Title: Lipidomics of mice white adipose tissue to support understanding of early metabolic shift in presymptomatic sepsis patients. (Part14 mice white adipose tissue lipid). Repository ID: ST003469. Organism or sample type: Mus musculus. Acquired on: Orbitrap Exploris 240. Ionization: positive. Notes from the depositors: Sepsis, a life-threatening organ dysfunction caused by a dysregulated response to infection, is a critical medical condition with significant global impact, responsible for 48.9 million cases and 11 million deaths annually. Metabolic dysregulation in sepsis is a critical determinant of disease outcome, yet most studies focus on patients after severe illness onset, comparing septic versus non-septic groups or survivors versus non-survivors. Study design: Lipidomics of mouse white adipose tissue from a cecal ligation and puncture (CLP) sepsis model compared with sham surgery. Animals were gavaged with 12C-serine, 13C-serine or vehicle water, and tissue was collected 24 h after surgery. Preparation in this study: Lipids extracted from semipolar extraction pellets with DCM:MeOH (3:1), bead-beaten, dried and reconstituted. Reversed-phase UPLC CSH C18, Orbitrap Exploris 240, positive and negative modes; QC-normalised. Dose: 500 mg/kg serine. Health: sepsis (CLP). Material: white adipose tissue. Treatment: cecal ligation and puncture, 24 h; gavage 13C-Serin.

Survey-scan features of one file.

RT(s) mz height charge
796 1105.171 2.0e6 1
796 743.546 1.3e6 -
796 834.619 9.2e5 -
796 300.144 6.9e5 -
797 1104.174 1.6e6 -
797 1049.202 1.6e6 -
797 777.574 1.2e6 -
797 1199.220 1.1e6 -
797 751.555 9.2e5 -
797 786.601 8.7e5 -
797 702.568 3.7e6 1
797 766.234 1.4e6 -
797 796.086 1.2e6 -
797 709.498 1.1e6 -
797 825.106 9.4e5 -
797 811.601 8.3e5 -
797 792.587 8.1e5 -
797 438.379 4.7e5 -
798 800.671 1.8e6 -
798 1296.343 1.5e6 1
798 632.525 9.7e5 -
798 1354.406 8.9e5 -
798 756.561 6.8e5 -
798 774.569 6.4e5 -
798 771.466 6.2e5 -
798 834.117 5.1e5 -
799 787.244 1.1e6 -
799 1223.326 1.0e6 1
799 782.244 9.4e5 -
799 1222.325 8.0e5 -
799 779.241 7.6e5 -
799 770.901 7.0e5 -
799 827.609 6.8e5 -
799 801.590 6.0e5 -
799 845.121 5.9e5 -
799 837.618 5.6e5 -
799 846.627 4.6e5 -
799 787.134 4.6e5 -
799 785.915 4.4e5 -
799 799.467 4.2e5 -
799 1012.267 2.1e6 -
799 1014.267 1.7e6 -
799 1026.282 1.3e6 1
799 819.604 1.3e6 -
799 785.583 1.0e6 -
799 748.552 8.4e5 -
799 796.921 7.6e5 -
799 790.584 6.7e5 -
799 830.487 6.6e5 -
799 806.597 6.6e5 -
799 1183.877 6.4e5 -
799 792.029 6.4e5 -
799 783.911 5.9e5 -
799 939.501 5.4e5 -
799 769.236 4.7e5 -
799 616.500 4.6e5 -
799 1255.189 4.6e5 -
800 831.695 1.1e6 1
800 813.685 1.0e6 1
800 790.463 7.2e5 -
800 775.572 6.8e5 2
800 819.488 6.1e5 -
800 776.617 6.0e5 -
800 853.630 5.1e5 -
800 843.121 4.5e5 -
800 665.513 4.5e5 -
800 798.476 4.4e5 -
801 797.587 7.2e5 -
801 798.591 7.0e5 -
801 828.610 6.2e5 -
801 962.315 5.6e5 -
801 879.648 5.0e5 -
801 1311.250 4.7e5 1
801 1212.896 4.4e5 -
801 1236.261 4.4e5 1
801 1169.365 4.2e5 -
801 846.744 3.6e5 -
801 824.279 6.8e5 3
801 852.249 5.3e5 -
801 819.271 5.3e5 -
801 1198.387 4.0e5 -
801 825.611 3.6e5 -
802 704.619 1.3e6 1
802 690.604 1.3e6 1
802 985.731 6.0e5 -
802 1116.351 5.8e5 -
802 777.235 5.6e5 -
802 982.258 5.4e5 -
802 804.932 5.3e5 -
802 717.543 5.1e5 -
802 1213.149 3.2e5 -
803 605.585 1.5e6 1
803 964.300 1.0e6 1
803 835.619 4.6e5 -
803 1310.250 4.3e5 -
803 644.598 4.0e5 -
803 985.935 3.7e5 -
803 824.114 3.5e5 -
803 790.084 3.3e5 -
803 713.591 3.2e5 -
803 686.572 1.4e6 1
803 893.300 1.1e6 1
803 691.528 8.4e5 1
803 936.269 7.1e5 1
803 853.303 5.2e5 -
803 1257.188 5.1e5 -
803 1223.250 5.0e5 -
803 570.547 5.0e5 -
803 626.513 4.7e5 -
803 864.639 3.6e5 -
803 1225.246 3.4e5 -
804 1133.275 7.9e5 -
804 1027.180 7.0e5 -
804 610.625 5.9e5 -
804 997.341 5.6e5 -
804 863.140 5.2e5 -
804 833.615 5.0e5 3
804 624.641 5.0e5 -
804 950.282 4.2e5 -
804 1227.657 4.1e5 -
804 843.797 4.0e5 -
804 587.549 3.8e5 -
804 882.654 3.6e5 -
804 724.536 3.0e5 -
805 1087.251 3.4e6 1
805 565.567 3.1e6 1
805 1086.250 2.9e6 -
805 603.496 2.8e6 1
805 638.656 2.6e6 1
805 598.541 2.5e6 1
805 1139.255 2.1e6 1
805 1178.295 1.0e6 -
805 619.470 9.1e5 1
805 1028.181 8.2e5 -
805 563.503 6.7e5 -
805 1132.275 6.3e5 -
805 1020.558 6.2e5 -
805 1242.169 4.9e5 -
805 1238.263 4.6e5 -
805 804.488 3.8e5 -
805 788.474 3.7e5 -
805 1032.366 3.0e5 -
805 1072.234 3.8e6 1
805 758.222 3.4e6 -
805 759.223 2.8e6 1
805 829.680 2.3e6 1
805 748.621 2.1e6 1
805 1051.153 2.0e6 1
805 1050.155 1.7e6 -
805 1049.153 1.5e6 -
805 1163.285 1.3e6 1
805 1065.133 1.2e6 1
805 1029.177 9.6e5 1
805 1043.574 6.0e5 -
805 844.648 5.1e5 -
805 648.557 5.1e5 -
805 773.587 4.7e5 -
805 1180.294 4.2e5 -
805 1241.917 3.9e5 -
805 1031.967 3.8e5 -
805 1270.938 3.7e5 -
805 1157.182 3.5e5 -
805 640.588 3.3e5 -
805 1285.449 3.2e5 -
806 1194.220 3.6e6 -
806 780.591 2.4e6 1
806 1224.249 5.3e5 -
806 938.127 4.9e5 -
806 937.126 4.8e5 -
806 1020.357 4.5e5 -
806 800.268 4.3e5 -
806 794.312 4.3e5 1
806 645.545 3.7e5 -
806 1043.772 3.7e5 -
806 801.269 3.5e5 -
806 834.224 2.7e5 -
807 683.501 3.0e6 1
807 1198.218 1.9e6 -
807 804.592 1.7e6 1
807 821.651 5.1e5 -
807 1200.221 4.5e5 -
807 1055.382 4.4e5 -
807 1067.194 3.6e5 -
807 840.649 3.4e5 -
807 818.194 5.4e5 -
807 952.301 3.8e5 -
807 953.303 3.7e5 -
807 789.620 3.1e5 -
808 645.486 1.8e6 1
808 644.562 1.2e6 1
808 970.298 1.1e6 1
808 649.517 1.0e6 1
808 627.536 9.2e5 1
808 652.588 7.7e5 1
808 666.605 6.3e5 1
808 626.564 6.1e5 -
808 665.492 5.2e5 -
808 1078.398 2.8e5 -
809 702.214 4.6e5 -
809 589.520 4.6e5 -
809 1078.599 4.1e5 -
809 684.203 3.6e5 -
809 1090.009 3.3e5 -
809 784.017 2.7e5 -
809 848.272 2.5e6 1
809 690.567 1.3e6 1
809 695.523 4.9e5 -
809 852.268 4.3e5 -
809 964.780 2.8e5 -
809 718.606 2.7e5 -
810 774.636 9.7e5 1
810 368.425 6.5e5 -
810 1025.262 3.8e5 -
810 1101.820 3.3e5 -
810 990.184 3.6e6 -
810 1006.167 3.4e6 1
810 1005.166 3.4e6 -
810 967.212 3.1e6 1
810 1162.284 1.1e6 -
810 1084.344 8.6e5 1
810 1011.251 8.1e5 -
810 877.160 7.7e5 -
810 1179.293 7.2e5 -
810 1141.202 6.6e5 1
810 1140.207 4.7e5 -
810 1010.250 4.7e5 -
810 626.535 4.5e5 -
810 879.159 4.0e5 1
810 1155.183 4.0e5 1
810 224.128 3.6e5 -
810 438.379 2.8e5 -
811 989.188 2.9e6 -
811 1176.292 1.2e6 1
811 1119.222 1.2e6 1
811 1175.283 6.0e5 -
811 1174.286 4.8e5 -
812 634.541 4.7e5 -
812 803.250 3.9e5 -
812 1148.253 3.4e5 -
812 969.732 3.0e5 -
813 862.288 2.3e6 1
813 709.540 8.0e5 -
813 685.436 7.5e5 -
813 1284.277 6.2e5 1
813 725.510 5.5e5 -
813 1287.271 5.4e5 1
813 746.630 4.4e5 1
813 1340.334 3.6e5 -
813 980.333 3.0e6 1
813 817.193 2.9e6 1
813 704.584 2.2e6 1
813 645.486 1.8e6 -
813 945.199 1.4e6 1
813 548.504 1.3e6 1
813 931.220 8.7e5 1
813 930.224 7.9e5 -
813 824.653 7.7e5 -
813 1001.288 7.7e5 1
813 760.645 7.0e5 1
813 666.604 6.2e5 -
813 1447.158 4.8e5 1
813 1342.334 4.7e5 -
813 288.922 3.7e5 -
813 732.613 3.6e5 -
813 950.286 3.4e5 -
813 1446.158 3.3e5 -
814 1254.281 1.2e6 -
814 657.508 1.0e6 1
814 686.573 7.6e5 -
814 1387.194 7.6e5 1
814 1444.253 5.5e5 -
814 680.583 5.4e5 -
814 1299.345 4.3e5 1
814 554.176 3.7e5 -
814 752.560 6.2e5 -
814 695.602 3.8e5 -
814 228.105 2.9e5 -
814 668.618 2.9e5 -
815 1008.360 3.1e6 1
815 1058.255 1.8e6 1
815 967.447 1.5e6 -
815 1007.343 1.5e6 -
815 889.232 1.2e6 -
815 890.234 1.2e6 -
815 709.514 9.5e5 -
815 993.330 9.4e5 -
815 1116.319 7.4e5 1
815 910.279 6.7e5 -
815 951.288 5.7e5 -
815 463.131 3.0e5 -
816 990.242 1.3e6 -
816 891.232 1.2e6 -
816 723.532 9.9e5 -
816 1255.280 7.3e5 -
816 892.297 3.7e6 1
816 671.501 2.6e6 -
816 760.585 9.5e5 -
816 678.603 8.0e5 -
817 738.549 3.2e6 -
817 285.010 2.3e6 -
817 1371.364 1.8e6 1
817 688.587 1.5e6 -
817 227.449 1.1e6 -
817 297.082 9.9e5 -
817 693.544 8.1e5 -
817 1161.341 7.8e5 1
818 355.070 3.5e6 -
818 1148.109 3.0e6 -
818 1150.155 2.8e6 -
818 268.978 2.7e6 -
818 1131.304 2.1e6 1
818 429.089 1.9e6 -
818 1115.284 1.7e6 -
818 356.070 1.6e6 -
818 287.086 1.4e6 -
818 286.586 1.3e6 -
818 287.336 1.2e6 -
818 286.836 1.1e6 -
818 286.577 1.1e6 -
818 225.043 1.0e6 -
818 223.064 8.2e5 -
818 308.026 8.0e5 -
818 694.598 7.2e5 -
818 1251.284 3.5e6 1
818 851.640 1.6e6 -
818 788.623 9.6e5 -
819 1250.283 2.3e6 -
819 657.508 1.7e6 1
819 673.481 1.6e6 -
819 696.239 1.3e6 -
819 708.612 7.9e5 -
819 372.101 5.0e5 -
820 790.632 2.7e6 1
820 952.302 1.4e6 1
820 1297.344 1.1e6 -
820 1379.163 1.0e6 -
820 1405.178 9.3e5 -
820 981.334 1.8e6 1
820 1118.224 1.6e6 1
820 817.194 1.5e6 1
820 1121.222 8.5e5 -
820 1300.341 6.0e5 -
820 688.612 6.0e5 -
820 1001.288 4.7e5 -
820 1156.185 4.6e5 -
821 628.588 1.5e6 1
821 569.514 1.4e6 -
821 1178.285 1.4e6 1
821 1162.282 1.3e6 1
821 1175.977 1.1e6 1
821 1165.284 8.1e5 1
821 653.467 7.7e5 -
821 682.486 6.7e5 -
821 660.488 6.1e5 -
821 1117.228 5.4e5 -
821 371.240 4.8e5 -
821 438.379 4.1e5 -
821 526.431 3.7e5 -
822 1132.273 3.7e6 1
822 720.614 2.5e6 1
822 734.629 2.5e6 1
822 699.496 2.0e6 1
822 636.556 1.8e6 1
822 659.483 7.7e5 -
822 641.513 6.4e5 -
822 646.576 5.6e5 1
822 1024.363 4.9e5 -
822 610.540 4.9e5 -
822 629.552 4.1e5 -
822 732.594 3.9e5 -
822 1084.344 3.8e5 -
822 707.597 1.1e6 -
822 735.554 1.1e6 -
822 709.511 7.2e5 -
822 300.144 6.2e5 -
822 758.630 4.4e5 -
822 1200.220 3.9e5 -
823 666.567 1.5e6 1
823 786.659 8.7e5 -
823 772.645 5.0e5 -
823 1415.224 4.7e5 1
823 1430.237 4.4e5 -
823 1324.317 3.9e5 1
823 1267.260 3.2e5 -
824 730.599 3.2e6 1
824 1442.256 3.0e6 1
824 782.607 6.3e5 -
824 826.674 5.7e5 -
824 964.781 5.3e5 -
824 1044.221 4.6e5 -
824 1268.252 4.4e5 1
824 936.749 3.8e5 -
824 714.602 3.0e5 -
824 1207.078 3.1e6 1
824 1228.007 2.0e6 1
824 756.591 1.8e6 1
824 800.661 1.5e6 1
824 842.663 1.0e6 1
824 1345.238 6.2e5 -
824 656.562 5.7e5 -
